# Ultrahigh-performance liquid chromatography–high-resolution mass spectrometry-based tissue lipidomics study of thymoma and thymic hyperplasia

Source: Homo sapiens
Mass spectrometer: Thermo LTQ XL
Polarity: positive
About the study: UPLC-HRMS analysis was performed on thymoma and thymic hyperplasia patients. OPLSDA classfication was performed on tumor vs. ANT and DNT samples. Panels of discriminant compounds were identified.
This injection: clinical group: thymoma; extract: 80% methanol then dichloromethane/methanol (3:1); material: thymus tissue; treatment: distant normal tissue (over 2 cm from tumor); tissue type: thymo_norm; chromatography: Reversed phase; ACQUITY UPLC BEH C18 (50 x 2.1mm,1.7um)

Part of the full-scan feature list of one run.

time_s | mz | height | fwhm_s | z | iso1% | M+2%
904 | 782.685 | 3.8e3 | 60 | - | - | -
905 | 837.679 | 5.9e4 | 8 | 1 | 44 | 12
905 | 816.678 | 4.1e4 | 8 | - | - | -
905 | 203.927 | 1.3e4 | 9 | - | - | -
905 | 1019.639 | 8.9e3 | 8 | 1 | 48 | -
905 | 604.600 | 6.3e3 | 6 | - | - | -
905 | 816.786 | 6.1e3 | 7 | - | - | -
905 | 204.178 | 5.9e3 | 9 | - | - | -
905 | 794.748 | 4.6e3 | 46 | - | - | -
905 | 816.037 | 4.3e3 | 8 | - | - | -
906 | 773.273 | 5.0e4 | 13 | - | - | -
906 | 816.659 | 2.1e4 | 8 | 1 | 28 | -
906 | 827.674 | 1.4e4 | 7 | 2 | 105 | -
906 | 775.269 | 1.2e4 | 16 | - | - | -
906 | 828.689 | 9.7e3 | 6 | - | - | -
907 | 667.669 | 2.8e4 | 8 | 1 | 40 | -
907 | 734.627 | 2.1e4 | 8 | 1 | 41 | -
907 | 815.806 | 1.2e4 | 9 | 1 | 49 | -
907 | 1046.780 | 5.9e3 | 15 | 1 | 72 | -
907 | 952.815 | 4.7e3 | 13 | - | - | -
908 | 762.659 | 3.4e4 | 8 | 1 | 51 | 12
908 | 912.762 | 2.9e4 | 20 | 1 | 57 | -
908 | 887.667 | 8.5e3 | 8 | - | - | -
908 | 982.804 | 6.2e3 | 29 | - | - | -
908 | 670.608 | 5.3e3 | 11 | - | - | -
908 | 980.846 | 5.1e3 | 9 | 1 | 40 | -
908 | 648.608 | 5.1e3 | 6 | - | - | -
908 | 482.952 | 4.8e3 | 8 | 2 | 81 | -
909 | 805.810 | 1.4e4 | 8 | 1 | 54 | -
909 | 701.569 | 5.8e3 | 31 | - | - | -
909 | 853.649 | 5.1e3 | 10 | - | - | -
910 | 103.111 | 7.0e4 | 62 | - | - | -
910 | 532.543 | 1.7e4 | 8 | 1 | 44 | -
910 | 828.644 | 1.2e4 | 9 | 1 | 54 | -
910 | 198.686 | 6.8e3 | 15 | - | - | -
910 | 884.730 | 5.6e3 | 17 | 1 | 60 | -
910 | 268.300 | 5.0e3 | 10 | - | - | -
910 | 1004.845 | 4.9e3 | 15 | - | - | -
910 | 953.816 | 3.9e3 | 11 | - | - | -
911 | 938.777 | 1.9e4 | 15 | 1 | 70 | -
911 | 599.578 | 8.0e3 | 47 | - | - | -
911 | 746.627 | 7.8e3 | 20 | 1 | 42 | -
911 | 796.700 | 6.9e3 | 14 | - | - | -
911 | 852.644 | 5.8e3 | 6 | - | - | -
911 | 904.712 | 5.6e3 | 10 | - | - | -
912 | 802.630 | 5.2e4 | 6 | 1 | 41 | 9
912 | 906.256 | 3.6e4 | 6 | 1 | 70 | 48
912 | 650.643 | 2.4e4 | 9 | 1 | 54 | -
912 | 637.658 | 1.0e4 | 10 | 1 | 43 | -
912 | 910.746 | 9.9e3 | 16 | 1 | 67 | -
912 | 662.641 | 8.7e3 | 9 | 1 | 54 | -
912 | 223.148 | 7.7e3 | 63 | - | - | -
912 | 905.716 | 5.4e3 | 6 | - | - | -
913 | 934.288 | 4.6e3 | 6 | 1 | 84 | -
913 | 648.662 | 3.9e3 | 4 | - | - | -
913 | 670.596 | 3.8e3 | 14 | - | - | -
913 | 283.018 | 3.8e3 | 70 | - | - | -
914 | 786.658 | 5.0e3 | 21 | - | - | -
914 | 136.061 | 4.4e3 | 36 | - | - | -
915 | 620.632 | 4.0e4 | 6 | 1 | 33 | -
915 | 665.689 | 1.1e4 | 7 | 1 | 38 | -
916 | 794.684 | 1.0e4 | 22 | - | - | -
916 | 822.715 | 8.6e3 | 16 | 1 | 51 | -
916 | 194.060 | 6.2e3 | 23 | - | - | -
917 | 964.793 | 9.1e3 | 22 | 1 | 86 | -
917 | 875.653 | 6.3e3 | 15 | - | - | -
917 | 874.745 | 3.9e3 | 14 | 1 | 75 | -
918 | 818.717 | 3.8e4 | 6 | 1 | 24 | -
918 | 624.627 | 2.2e4 | 38 | - | - | -
918 | 724.642 | 1.1e4 | 10 | - | - | -
918 | 696.611 | 7.2e3 | 16 | 1 | 64 | -
918 | 936.763 | 5.7e3 | 31 | 1 | 69 | -
918 | 848.731 | 4.2e3 | 30 | 1 | 70 | -
919 | 934.805 | 7.1e4 | 10 | 1 | 54 | 15
919 | 862.747 | 3.0e4 | 24 | 1 | 47 | -
919 | 596.596 | 2.9e4 | 24 | - | - | -
919 | 836.730 | 1.2e4 | 10 | 1 | 57 | -
919 | 906.728 | 6.9e3 | 9 | 1 | 65 | 39
919 | 218.138 | 5.2e3 | 28 | - | - | -
919 | 879.744 | 4.2e3 | 16 | - | - | -
920 | 932.789 | 7.5e4 | 10 | 1 | 52 | -
920 | 906.773 | 3.2e4 | 13 | 1 | 59 | -
920 | 904.758 | 2.4e4 | 11 | 1 | 50 | -
920 | 856.713 | 2.1e4 | 12 | 1 | 46 | 25
920 | 831.719 | 1.6e4 | 11 | - | - | -
920 | 874.650 | 1.3e4 | 13 | - | - | -
920 | 750.658 | 9.8e3 | 9 | 1 | 43 | -
920 | 144.101 | 9.1e3 | 80 | - | - | -
920 | 990.808 | 5.7e3 | 23 | 1 | 68 | -
920 | 716.587 | 5.6e3 | 40 | - | - | -
920 | 984.820 | 5.0e3 | 36 | 1 | 65 | -
920 | 664.658 | 3.9e3 | 7 | - | - | -
920 | 866.765 | 3.9e3 | 18 | - | - | -
921 | 132.101 | 8.2e4 | 174 | - | - | -
921 | 960.820 | 3.5e4 | 10 | 1 | 60 | 26
921 | 681.684 | 8.6e3 | 7 | 1 | 41 | -
921 | 722.627 | 6.4e3 | 16 | 1 | 48 | -
921 | 893.717 | 5.2e3 | 22 | - | - | -
921 | 725.646 | 4.7e3 | 11 | - | - | -
921 | 962.777 | 4.6e3 | 29 | 1 | 65 | -
921 | 853.724 | 3.9e3 | 11 | - | - | -
922 | 636.627 | 4.5e4 | 7 | 1 | 34 | 8
922 | 880.713 | 3.3e4 | 6 | 1 | 51 | -
922 | 760.642 | 1.7e4 | 26 | 1 | 50 | -
922 | 831.703 | 9.4e3 | 9 | - | - | -
922 | 668.652 | 6.3e3 | 17 | 1 | 53 | -
922 | 732.829 | 5.0e3 | 14 | 1 | 61 | -
922 | 178.037 | 4.5e3 | 83 | - | - | -
922 | 240.180 | 4.5e3 | 39 | - | - | -
922 | 820.699 | 4.5e3 | 28 | - | - | -
922 | 158.117 | 3.7e3 | 30 | - | - | -
923 | 101.868 | 1.5e4 | 9 | - | - | -
923 | 715.584 | 1.1e4 | 27 | - | - | -
923 | 804.681 | 8.6e3 | 6 | 1 | 47 | -
923 | 101.979 | 4.4e3 | 7 | - | - | -
923 | 919.795 | 4.3e3 | 13 | - | - | -
924 | 958.803 | 2.1e4 | 16 | - | - | -
924 | 104.758 | 7.8e3 | 7 | - | - | -
924 | 994.860 | 7.4e3 | 14 | 1 | 59 | -
924 | 919.732 | 5.8e3 | 11 | 1 | 56 | -
924 | 198.689 | 5.7e3 | 25 | - | - | -
924 | 882.731 | 4.6e3 | 9 | 1 | 79 | -
924 | 695.538 | 3.9e3 | 11 | 1 | 63 | -
925 | 138.054 | 8.8e3 | 45 | - | - | -
925 | 101.644 | 6.5e3 | 7 | - | - | -
925 | 668.616 | 6.3e3 | 13 | 1 | 51 | -
925 | 894.720 | 4.2e3 | 9 | - | - | -
926 | 670.633 | 4.9e4 | 9 | 1 | 37 | 8
926 | 647.556 | 7.5e3 | 11 | 1 | 45 | -
927 | 628.600 | 7.0e3 | 10 | 1 | 39 | -
927 | 531.349 | 5.2e3 | 92 | - | - | -
927 | 916.821 | 4.5e3 | 10 | - | - | -
929 | 886.747 | 2.5e4 | 14 | 1 | 56 | -
929 | 898.722 | 4.5e3 | 14 | - | - | -
930 | 679.706 | 3.6e4 | 5 | 1 | 36 | -
930 | 874.321 | 1.5e4 | 10 | 1 | 71 | 62
930 | 196.802 | 7.2e3 | 10 | - | - | -
930 | 608.632 | 6.1e3 | 8 | - | - | -
930 | 774.657 | 5.4e3 | 23 | 1 | 53 | -
930 | 809.704 | 4.3e3 | 31 | - | - | -
931 | 684.612 | 6.5e4 | 11 | 1 | 33 | 7
931 | 838.747 | 7.9e3 | 15 | 1 | 69 | -
932 | 123.091 | 3.8e3 | 72 | - | - | -
933 | 940.794 | 4.4e4 | 15 | 1 | 67 | -
933 | 922.722 | 6.5e3 | 8 | 1 | 61 | -
933 | 846.691 | 6.4e3 | 7 | 1 | 56 | -
933 | 876.762 | 4.5e3 | 48 | 1 | 67 | -
934 | 872.707 | 1.6e4 | 8 | 1 | 62 | 16
934 | 1177.809 | 8.2e3 | 10 | 1 | 74 | 34
934 | 980.274 | 7.6e3 | 7 | - | - | -
934 | 904.791 | 5.8e3 | 9 | - | - | -
934 | 729.600 | 3.9e3 | 21 | - | - | -
935 | 808.699 | 6.0e3 | 21 | - | - | -
936 | 130.086 | 1.4e4 | 131 | - | - | -
936 | 699.593 | 1.3e4 | 10 | 1 | 47 | -
936 | 981.274 | 8.4e3 | 6 | 1 | 66 | 38
936 | 632.630 | 5.8e3 | 8 | - | - | -
936 | 228.149 | 5.1e3 | 15 | - | - | -
936 | 648.663 | 4.2e3 | 6 | - | - | -
936 | 930.807 | 4.0e3 | 15 | - | - | -
937 | 762.659 | 7.5e4 | 8 | 1 | 46 | -
937 | 788.674 | 5.8e4 | 8 | 1 | 42 | -
937 | 695.700 | 2.8e4 | 6 | 1 | 45 | 8
937 | 744.651 | 2.0e4 | 10 | 1 | 41 | -
937 | 966.809 | 1.3e4 | 37 | 1 | 65 | -
937 | 196.807 | 7.8e3 | 5 | - | - | -
937 | 902.777 | 5.4e3 | 17 | - | - | -
937 | 835.718 | 4.5e3 | 11 | - | - | -
937 | 676.658 | 4.2e3 | 12 | - | - | -
938 | 918.785 | 4.8e3 | 6 | - | - | -
939 | 103.111 | 7.8e4 | 33 | - | - | -
939 | 824.731 | 7.5e3 | 18 | 1 | 43 | -
940 | 145.169 | 6.4e4 | 132 | - | - | -
940 | 830.661 | 2.8e4 | 7 | 1 | 46 | 14
940 | 100.111 | 1.4e4 | 61 | - | - | -
940 | 698.626 | 8.0e3 | 17 | 1 | 36 | -
940 | 969.828 | 7.1e3 | 34 | 1 | 78 | -
940 | 992.825 | 5.1e3 | 35 | 1 | 73 | -
940 | 855.739 | 4.0e3 | 16 | - | - | -
941 | 842.721 | 4.7e4 | 7 | - | - | -
941 | 814.689 | 3.3e4 | 7 | - | - | -
941 | 198.695 | 3.9e3 | 14 | - | - | -
942 | 724.642 | 1.3e4 | 16 | 1 | 45 | -
942 | 994.841 | 4.9e3 | 22 | - | - | -
942 | 113.070 | 4.2e3 | 13 | - | - | -
942 | 881.762 | 4.1e3 | 16 | - | - | -
943 | 864.763 | 3.6e4 | 21 | 1 | 54 | -
943 | 753.677 | 1.0e4 | 16 | 1 | 19 | -
943 | 104.982 | 5.0e3 | 6 | - | - | -
943 | 840.763 | 3.9e3 | 30 | 1 | 61 | -
944 | 102.092 | 1.9e4 | 9 | - | - | -
944 | 840.705 | 1.2e4 | 19 | - | - | -
944 | 102.203 | 9.5e3 | 7 | - | - | -
944 | 895.734 | 7.5e3 | 9 | 1 | 63 | 22
944 | 921.823 | 7.3e3 | 9 | - | - | -
944 | 760.859 | 5.7e3 | 7 | - | - | -
944 | 794.762 | 4.1e3 | 14 | - | - | -
944 | 921.748 | 3.8e3 | 12 | 1 | 84 | -
945 | 101.868 | 8.8e3 | 7 | - | - | -
945 | 664.658 | 7.0e3 | 12 | 1 | 48 | -
